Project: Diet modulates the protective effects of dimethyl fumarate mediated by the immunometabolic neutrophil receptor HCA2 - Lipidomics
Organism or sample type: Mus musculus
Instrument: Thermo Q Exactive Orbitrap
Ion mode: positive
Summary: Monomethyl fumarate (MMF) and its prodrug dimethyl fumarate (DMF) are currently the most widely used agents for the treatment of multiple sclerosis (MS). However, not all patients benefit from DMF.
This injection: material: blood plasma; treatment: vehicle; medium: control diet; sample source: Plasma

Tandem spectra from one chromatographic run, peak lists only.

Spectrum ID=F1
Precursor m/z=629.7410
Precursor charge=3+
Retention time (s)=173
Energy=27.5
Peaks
131.070  7.5
133.086  100.0
137.060  7.3
146.982  7.3
162.474  6.1
177.112  33.5
192.385  5.9
195.124  8.8
200.404  5.8
235.633  6.9
281.248  15.6
283.177  8.8
307.262  59.0
308.269  16.4
309.279  22.8
325.577  7.7
371.227  9.0
459.249  13.1
464.256  10.2
518.327  25.0
624.885  8.8
1116.734  10.8

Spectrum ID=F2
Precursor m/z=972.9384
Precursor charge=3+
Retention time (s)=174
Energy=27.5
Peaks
239.150  3.3
243.124  3.1
283.176  5.2
309.279  100.0
310.283  15.0
327.201  5.3
371.229  4.5
375.205  3.4
419.231  3.3

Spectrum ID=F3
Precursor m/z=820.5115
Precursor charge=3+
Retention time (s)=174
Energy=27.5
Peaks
175.097  4.0
177.113  21.8
195.123  4.7
199.097  4.2
221.139  4.7
239.150  6.3
243.124  4.0
283.176  7.6
283.264  3.6
287.149  3.0
307.264  4.5
309.279  100.0
310.283  14.7
327.203  5.7
331.177  4.6
371.229  3.4
375.203  4.3

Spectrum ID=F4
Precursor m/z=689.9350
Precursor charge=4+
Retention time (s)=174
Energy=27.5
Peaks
195.124  4.4
199.095  5.6
221.138  6.9
260.833  4.0
283.176  9.6
283.264  19.3
307.264  22.8
308.267  21.2
309.279  100.0
310.283  24.0
327.201  5.7
331.177  5.1
333.452  4.6
350.619  4.4
371.229  7.7
375.199  5.2
488.516  5.6
534.717  5.8

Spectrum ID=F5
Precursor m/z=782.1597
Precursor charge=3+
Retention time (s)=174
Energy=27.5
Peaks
175.097  8.3
177.113  50.5
195.123  10.2
199.097  8.8
221.139  8.7
239.149  12.4
243.123  10.9
281.249  23.7
283.177  19.0
283.264  16.2
287.150  9.5
307.264  50.4
308.268  14.9
309.279  100.0
310.283  14.5
327.203  14.1
331.177  8.0
371.227  9.4
375.202  7.7
415.256  7.8
419.230  8.6
463.257  5.5

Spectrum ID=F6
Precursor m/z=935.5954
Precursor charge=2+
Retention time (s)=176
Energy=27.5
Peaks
131.071  10.1
133.086  95.4
134.090  5.6
137.060  7.6
155.071  7.1
175.097  6.7
177.113  31.9
239.149  5.6
283.175  8.1
283.264  8.5
287.149  4.5
289.253  5.6
307.264  100.0
308.267  20.8
309.280  15.5
327.201  7.7
331.176  4.8
351.291  5.5
371.228  5.3
375.204  5.5
419.231  4.6
463.257  4.9

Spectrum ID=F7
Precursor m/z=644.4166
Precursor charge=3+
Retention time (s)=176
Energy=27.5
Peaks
133.086  100.0
137.133  5.2
155.070  7.0
167.144  5.9
175.096  14.1
177.113  39.1
195.123  5.8
221.137  7.1
239.150  8.3
245.227  7.9
283.175  14.1
307.264  96.1
309.280  18.7
327.203  10.9
419.230  11.4
451.583  8.6
464.108  8.6
598.780  8.8
1548.138  10.6

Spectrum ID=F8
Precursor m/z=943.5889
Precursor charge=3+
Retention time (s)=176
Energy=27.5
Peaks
221.139  3.3
239.150  4.8
283.176  4.7
309.280  100.0
310.283  14.6
327.202  5.2
371.228  5.0
415.255  3.9
419.229  3.2

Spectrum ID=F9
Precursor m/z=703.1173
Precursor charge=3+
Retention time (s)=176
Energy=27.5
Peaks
155.070  9.0
161.133  4.3
175.097  9.9
177.113  43.7
195.123  4.9
221.139  8.0
239.149  8.1
243.123  4.4
263.238  4.7
281.248  10.0
283.176  11.9
289.254  4.7
307.264  100.0
308.268  11.3
309.280  33.7
327.201  9.8
331.176  5.2
371.230  8.3
415.257  4.7
419.231  4.2
459.280  4.1
463.256  4.4

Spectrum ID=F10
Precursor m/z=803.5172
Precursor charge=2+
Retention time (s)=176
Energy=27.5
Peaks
111.044  7.1
113.059  5.5
123.117  5.0
131.071  8.9
133.086  100.0
137.059  5.3
155.070  8.4
177.113  30.7
195.123  5.6
199.096  5.6
221.139  4.9
239.149  6.5
243.123  6.5
283.176  8.2
283.264  18.8
287.150  7.9
307.264  89.7
309.279  18.9
327.203  7.6
371.231  4.7
375.205  8.6
419.228  5.3

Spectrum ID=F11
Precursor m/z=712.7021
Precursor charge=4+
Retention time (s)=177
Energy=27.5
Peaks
195.123  5.9
199.097  5.3
221.139  8.8
239.150  7.5
243.123  4.9
245.227  3.9
283.177  8.6
283.264  20.0
284.268  3.7
287.150  6.1
307.264  50.6
307.297  3.7
308.267  10.4
309.280  100.0
310.284  25.0
327.203  11.4
331.176  4.8
371.229  8.9
375.205  4.1
415.258  5.9
459.281  6.6
463.255  4.4

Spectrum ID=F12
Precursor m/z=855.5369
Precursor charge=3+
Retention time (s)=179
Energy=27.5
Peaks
177.113  18.6
195.123  3.6
199.097  3.5
221.139  4.1
239.149  5.2
243.123  3.5
283.176  8.0
283.263  3.6
287.150  3.3
309.280  100.0
310.283  16.2
327.202  6.2
331.177  3.2
371.229  3.8
375.203  3.6
419.230  3.1

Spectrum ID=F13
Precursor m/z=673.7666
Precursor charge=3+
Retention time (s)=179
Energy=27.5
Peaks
155.070  4.8
161.133  4.1
175.096  7.7
177.113  40.8
195.123  5.6
199.097  4.5
221.139  7.1
239.149  9.1
243.124  5.0
263.237  6.6
283.176  9.8
287.151  6.4
307.228  4.4
307.264  100.0
308.268  10.2
309.280  6.8
327.202  6.3
371.229  5.1
415.255  5.4
419.228  3.8
459.277  5.2
684.895  3.9

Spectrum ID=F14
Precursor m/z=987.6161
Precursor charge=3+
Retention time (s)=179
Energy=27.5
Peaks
221.138  3.6
239.149  3.5
283.176  4.3
309.280  100.0
310.283  14.5
327.203  3.1
371.229  4.6
419.231  3.1
463.258  3.1

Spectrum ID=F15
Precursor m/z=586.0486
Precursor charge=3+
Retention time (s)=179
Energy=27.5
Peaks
127.405  3.1
133.086  5.3
146.982  19.6
163.182  4.1
166.194  4.2
212.054  4.4
213.809  4.6
313.274  15.2
459.249  96.7
518.324  100.0
527.241  15.7
542.398  6.6
1066.434  7.1
1514.022  8.5
1707.824  8.1

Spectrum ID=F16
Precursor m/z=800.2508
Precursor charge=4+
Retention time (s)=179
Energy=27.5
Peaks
221.139  4.0
239.149  5.2
243.123  3.6
283.176  6.7
287.149  3.4
309.280  100.0
310.283  17.3
327.203  6.1
331.177  3.3
371.229  5.4

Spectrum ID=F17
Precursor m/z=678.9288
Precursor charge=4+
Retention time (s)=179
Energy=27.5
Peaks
202.514  6.9
205.090  7.6
283.264  12.4
295.264  18.1
309.280  100.0
310.282  16.9
350.000  8.6
475.120  9.5
496.232  9.0
569.575  9.2
1780.121  12.6

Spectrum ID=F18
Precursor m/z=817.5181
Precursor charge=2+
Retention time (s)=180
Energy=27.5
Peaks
113.060  6.9
123.117  4.0
131.070  7.0
133.086  100.0
134.090  4.1
137.060  8.7
155.071  9.9
175.096  6.5
177.113  33.2
221.139  3.9
239.149  6.6
283.177  8.5
283.264  48.8
284.267  6.4
307.264  55.1
307.297  4.0
308.267  9.7
309.280  30.3
327.203  6.2
331.177  4.3
371.230  4.3
375.203  6.6

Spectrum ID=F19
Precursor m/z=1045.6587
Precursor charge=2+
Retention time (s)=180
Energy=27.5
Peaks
146.982  6.2
175.096  6.8
177.112  37.5
184.073  18.2
221.139  7.5
239.149  8.3
269.138  7.4
283.175  8.8
307.263  61.5
308.268  7.5
309.280  100.0
310.284  12.2
327.203  10.2
331.176  6.3
375.205  10.3
456.962  5.7
459.254  17.7
492.310  11.5
518.324  26.2
550.373  7.9
551.388  10.6
935.177  7.5

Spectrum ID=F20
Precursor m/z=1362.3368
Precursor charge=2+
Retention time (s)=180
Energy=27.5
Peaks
214.883  6.6
224.699  6.3
301.523  9.2
309.279  100.0
331.180  7.7
496.622  9.4
518.321  14.4
655.560  11.3
915.519  12.3
1298.184  10.2

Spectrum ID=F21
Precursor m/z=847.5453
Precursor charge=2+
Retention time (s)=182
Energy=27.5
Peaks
123.117  5.4
131.070  4.6
133.086  83.1
135.117  3.8
137.060  4.6
155.070  8.4
175.096  5.0
177.113  24.7
195.123  4.1
239.150  5.7
243.123  4.2
283.176  7.5
283.264  13.0
287.150  5.9
289.254  5.5
307.264  100.0
308.269  4.5
309.279  6.2
331.177  5.3
371.228  4.6
375.204  5.2
419.229  6.3

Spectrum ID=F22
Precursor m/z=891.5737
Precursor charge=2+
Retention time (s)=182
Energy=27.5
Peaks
123.117  5.6
131.071  7.3
133.086  90.2
134.090  5.0
137.060  6.3
155.071  7.7
175.097  7.5
177.113  29.7
221.140  5.2
239.149  6.4
283.176  7.9
283.263  5.2
289.252  6.1
307.264  100.0
308.267  22.5
309.279  9.8
327.202  5.2
331.176  5.3
371.229  4.7
375.203  6.2
419.228  5.7
463.255  5.9

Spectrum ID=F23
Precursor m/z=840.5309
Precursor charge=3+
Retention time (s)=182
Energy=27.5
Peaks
175.097  4.0
177.113  21.5
195.123  3.9
199.097  3.7
221.138  3.4
239.150  6.9
243.124  3.4
283.176  7.0
287.149  3.2
307.263  3.9
309.280  100.0
310.283  9.0
327.202  6.0
331.175  3.5
371.229  5.0
375.203  3.5
415.255  3.9
419.227  3.5
463.255  3.4

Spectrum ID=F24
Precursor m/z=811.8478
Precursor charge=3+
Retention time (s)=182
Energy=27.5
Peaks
175.097  4.1
177.113  17.9
195.123  4.0
221.139  3.2
239.150  6.3
283.176  7.3
283.264  9.9
287.149  4.1
309.280  100.0
310.283  28.7
327.201  5.9
331.178  3.4
371.227  3.8
375.202  3.3
419.231  3.3

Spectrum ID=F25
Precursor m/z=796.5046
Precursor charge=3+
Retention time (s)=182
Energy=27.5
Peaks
175.097  5.9
177.113  27.5
195.124  5.5
199.097  3.4
221.139  5.4
239.149  6.8
243.123  5.0
283.176  9.1
283.263  6.4
287.150  6.5
307.265  5.6
308.267  3.3
309.280  100.0
310.283  12.3
327.202  6.2
331.176  4.5
371.229  3.4
375.203  5.4
415.253  4.1
419.229  3.6
459.283  3.9

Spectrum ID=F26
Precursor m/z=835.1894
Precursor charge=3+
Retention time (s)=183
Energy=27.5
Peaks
175.097  4.3
177.113  17.9
195.124  3.9
239.150  5.5
243.123  3.8
283.176  6.9
283.263  4.5
287.150  3.8
309.280  100.0
310.283  17.3
327.202  6.3
371.228  4.0
375.201  4.4
419.228  4.3

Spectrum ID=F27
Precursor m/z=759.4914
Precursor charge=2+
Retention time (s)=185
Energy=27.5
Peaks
109.102  16.0
111.044  9.8
113.060  5.1
123.117  10.1
131.071  10.9
133.086  100.0
137.060  8.7
155.070  8.5
175.097  8.6
177.113  27.0
195.123  6.0
199.097  4.9
239.150  7.4
243.123  7.8
283.175  6.1
283.264  5.6
287.149  5.1
307.264  81.5
308.267  5.1
309.279  13.6
331.176  8.6
419.227  5.1

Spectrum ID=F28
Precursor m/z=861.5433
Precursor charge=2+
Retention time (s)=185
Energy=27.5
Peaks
123.117  4.7
131.071  7.8
133.086  100.0
134.089  5.7
137.060  6.6
155.071  10.6
175.097  5.3
177.113  32.1
195.124  4.9
221.139  4.7
239.150  8.6
283.177  9.0
283.264  73.2
284.268  11.9
307.264  66.1
308.267  12.3
309.279  29.3
310.284  6.5
331.178  4.5
371.232  4.9
375.203  5.5
419.231  5.4

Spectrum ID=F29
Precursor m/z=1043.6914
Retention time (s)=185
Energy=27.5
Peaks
86.097  3.2
89.060  5.0
91.950  5.2
104.107  18.0
184.074  100.0
522.355  4.9

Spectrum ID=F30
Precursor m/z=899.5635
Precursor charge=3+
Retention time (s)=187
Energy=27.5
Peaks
221.139  3.0
239.150  4.2
283.176  5.6
309.280  100.0
310.283  15.8
327.202  5.3
371.229  3.7
463.255  3.1

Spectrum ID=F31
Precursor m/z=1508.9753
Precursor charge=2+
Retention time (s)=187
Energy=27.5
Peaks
459.249  51.6
510.357  3.8
518.324  100.0
1013.657  11.7

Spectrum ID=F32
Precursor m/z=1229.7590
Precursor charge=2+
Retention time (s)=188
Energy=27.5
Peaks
177.112  13.1
309.280  100.0
331.173  5.2
1215.355  6.1

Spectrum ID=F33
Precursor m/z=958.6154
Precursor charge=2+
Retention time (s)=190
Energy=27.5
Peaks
133.086  54.3
137.060  3.9
155.071  3.8
175.097  3.9
177.113  18.4
221.139  3.8
283.176  4.2
307.264  8.5
308.269  3.9
309.280  100.0
310.283  12.5
371.228  3.3
419.230  3.1

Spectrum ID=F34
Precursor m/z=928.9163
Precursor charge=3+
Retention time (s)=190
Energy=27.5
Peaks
221.140  3.1
239.149  3.9
283.176  4.2
309.280  100.0
310.283  17.0
327.201  3.2
371.231  3.9
415.254  3.2

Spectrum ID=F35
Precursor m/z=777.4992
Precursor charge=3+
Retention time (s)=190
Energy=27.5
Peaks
177.113  15.1
221.139  5.2
239.149  3.5
283.177  4.2
309.280  100.0
310.283  21.2

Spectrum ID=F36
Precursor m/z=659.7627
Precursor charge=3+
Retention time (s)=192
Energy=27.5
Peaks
137.060  3.1
155.070  3.4
175.097  3.1
177.113  20.4
221.139  3.5
239.151  3.9
283.176  6.4
283.263  19.5
307.265  4.1
309.280  100.0
310.283  13.6
371.230  4.2
415.256  3.9

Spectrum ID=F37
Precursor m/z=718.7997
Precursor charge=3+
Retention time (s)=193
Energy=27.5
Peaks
155.070  3.2
177.113  19.8
221.139  3.9
283.176  4.5
283.264  9.6
309.279  100.0
310.283  19.4
327.201  3.7

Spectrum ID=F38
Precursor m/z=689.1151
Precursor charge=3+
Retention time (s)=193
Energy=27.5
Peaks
177.113  17.5
221.140  3.9
283.176  4.1
283.264  19.0
309.280  100.0
310.283  17.5

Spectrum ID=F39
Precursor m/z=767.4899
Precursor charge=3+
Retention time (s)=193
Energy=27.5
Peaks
175.097  3.8
177.113  17.2
195.123  3.5
199.097  3.2
239.150  6.7
243.124  3.7
283.176  5.8
283.264  7.5
287.149  3.8
295.264  3.3
309.279  100.0
310.284  17.2
331.176  3.4

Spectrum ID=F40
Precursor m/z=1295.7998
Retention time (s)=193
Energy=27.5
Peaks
91.949  23.6
91.955  15.6
104.107  100.0
133.087  41.5
184.074  18.9
245.019  8.6
309.280  42.1
459.250  31.5
518.322  26.3
1271.223  10.8

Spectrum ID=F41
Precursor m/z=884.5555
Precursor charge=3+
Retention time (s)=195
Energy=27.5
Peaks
239.149  4.3
283.176  5.0
287.151  3.1
309.280  100.0
310.283  12.0
327.201  5.1
371.229  3.5

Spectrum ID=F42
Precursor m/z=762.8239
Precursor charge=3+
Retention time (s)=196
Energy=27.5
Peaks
177.113  14.9
221.139  3.4
309.280  100.0
310.283  19.8
327.202  3.4

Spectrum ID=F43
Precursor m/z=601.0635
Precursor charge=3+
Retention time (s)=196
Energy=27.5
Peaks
133.086  74.8
169.968  8.3
177.112  30.1
182.440  9.3
188.073  8.9
239.149  11.6
283.212  9.2
283.264  55.1
309.280  100.0
310.282  18.0
360.044  11.9
534.707  13.8
573.482  16.1
976.897  13.0

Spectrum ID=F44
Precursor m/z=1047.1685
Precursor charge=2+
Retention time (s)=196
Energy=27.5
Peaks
175.097  3.0
177.113  13.0
184.074  17.5
185.078  4.8
309.280  100.0
310.283  14.8
459.248  21.8
492.309  23.8
518.323  20.2
522.357  7.1
523.361  13.4
524.363  12.6
525.367  6.8
551.383  20.0

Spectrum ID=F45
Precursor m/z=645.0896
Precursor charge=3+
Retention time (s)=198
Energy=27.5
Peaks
133.086  57.0
135.117  3.5
177.113  21.9
221.140  4.5
239.149  6.2
265.254  3.7
283.176  3.6
283.263  25.8
309.279  100.0
310.284  10.0
327.203  3.5
371.230  5.5
459.284  4.6
547.337  3.6
601.152  3.7
774.326  4.1
1573.740  4.7

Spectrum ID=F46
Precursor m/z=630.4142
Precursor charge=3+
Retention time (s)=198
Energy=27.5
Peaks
131.070  6.9
133.086  67.0
141.341  5.0
152.012  4.7
155.071  5.5
155.227  4.9
177.112  26.4
221.138  6.5
239.150  6.4
248.300  6.6
283.264  76.4
284.269  9.7
287.150  6.5
309.279  100.0
310.283  23.5
475.660  7.5
571.702  10.3
702.873  9.1
913.955  9.7
1161.601  12.4
1620.637  12.0
1755.148  11.1

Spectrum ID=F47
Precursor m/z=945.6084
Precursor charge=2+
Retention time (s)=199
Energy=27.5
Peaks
133.086  27.3
177.113  10.0
283.264  100.0
284.268  17.1
309.280  3.4

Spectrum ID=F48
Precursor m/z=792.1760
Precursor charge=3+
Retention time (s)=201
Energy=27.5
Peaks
175.097  3.3
177.113  18.5
221.138  3.2
239.150  3.8
283.177  5.0
283.264  61.6
284.267  14.1
309.280  100.0
310.283  18.0
371.230  3.3

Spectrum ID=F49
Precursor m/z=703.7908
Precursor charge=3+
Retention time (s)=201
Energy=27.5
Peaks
175.097  3.1
177.113  13.9
283.176  4.0
309.280  100.0
310.283  9.7
371.229  3.1

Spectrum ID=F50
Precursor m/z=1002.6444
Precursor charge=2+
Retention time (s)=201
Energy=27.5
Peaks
177.113  11.9
309.280  100.0
310.283  17.8

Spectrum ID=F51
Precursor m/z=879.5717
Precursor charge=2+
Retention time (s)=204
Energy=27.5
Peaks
133.086  24.7
177.113  7.1
283.264  100.0
284.267  18.3

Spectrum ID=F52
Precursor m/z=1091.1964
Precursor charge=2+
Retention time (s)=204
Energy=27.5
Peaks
177.113  10.6
309.280  100.0
310.283  17.2

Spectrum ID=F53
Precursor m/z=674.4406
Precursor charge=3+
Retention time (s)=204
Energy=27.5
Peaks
155.071  3.3
175.097  3.9
177.112  16.4
221.140  3.5
239.150  3.5
265.254  3.1
283.177  3.2
283.265  5.4
309.280  100.0
310.283  23.9
415.258  3.1

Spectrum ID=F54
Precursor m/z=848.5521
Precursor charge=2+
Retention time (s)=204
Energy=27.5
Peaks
131.071  5.0
133.086  54.9
137.060  3.7
155.070  4.0
175.097  3.3
177.113  18.5
199.097  3.2
221.139  3.7
239.149  3.0
243.123  3.0
283.176  3.5
287.150  3.1
309.280  100.0
310.284  5.0
327.203  3.0
331.176  3.1
419.230  3.8

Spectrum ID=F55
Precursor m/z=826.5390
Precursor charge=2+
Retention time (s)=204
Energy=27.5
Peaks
131.071  5.9
133.086  75.0
137.060  5.5
155.071  4.1
175.097  4.9
177.113  23.0
199.097  3.7
221.139  4.1
239.150  4.8
283.176  5.4
287.150  4.1
309.280  100.0
310.283  6.5
327.203  5.8
331.177  3.4
371.229  3.3
375.201  3.6
419.229  3.1

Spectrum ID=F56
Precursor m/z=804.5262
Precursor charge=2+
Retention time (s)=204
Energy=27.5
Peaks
111.045  6.2
113.060  5.3
131.071  8.9
133.086  86.1
134.089  4.8
137.060  5.9
155.071  7.4
175.097  6.5
177.113  27.2
199.097  5.4
221.139  4.2
239.150  5.3
243.123  4.8
283.176  6.0
283.264  8.4
287.150  4.8
309.280  100.0
310.283  21.5
327.203  5.2
331.177  4.4
375.203  4.2
419.229  4.2

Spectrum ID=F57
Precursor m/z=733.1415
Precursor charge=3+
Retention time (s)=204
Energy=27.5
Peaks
177.113  14.0
283.176  3.6
309.280  100.0
310.283  10.4
327.203  3.3

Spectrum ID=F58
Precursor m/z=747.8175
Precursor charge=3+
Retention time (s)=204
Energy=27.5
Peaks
177.113  15.2
221.139  3.3
283.264  7.9
309.280  100.0
310.283  17.6
327.201  3.5

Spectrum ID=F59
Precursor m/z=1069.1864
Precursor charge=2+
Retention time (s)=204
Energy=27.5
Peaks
177.113  8.5
309.280  100.0
310.283  14.7

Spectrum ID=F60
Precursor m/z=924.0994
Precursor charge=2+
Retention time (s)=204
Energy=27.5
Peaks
133.086  24.9
177.113  8.1
283.264  100.0
284.267  18.7
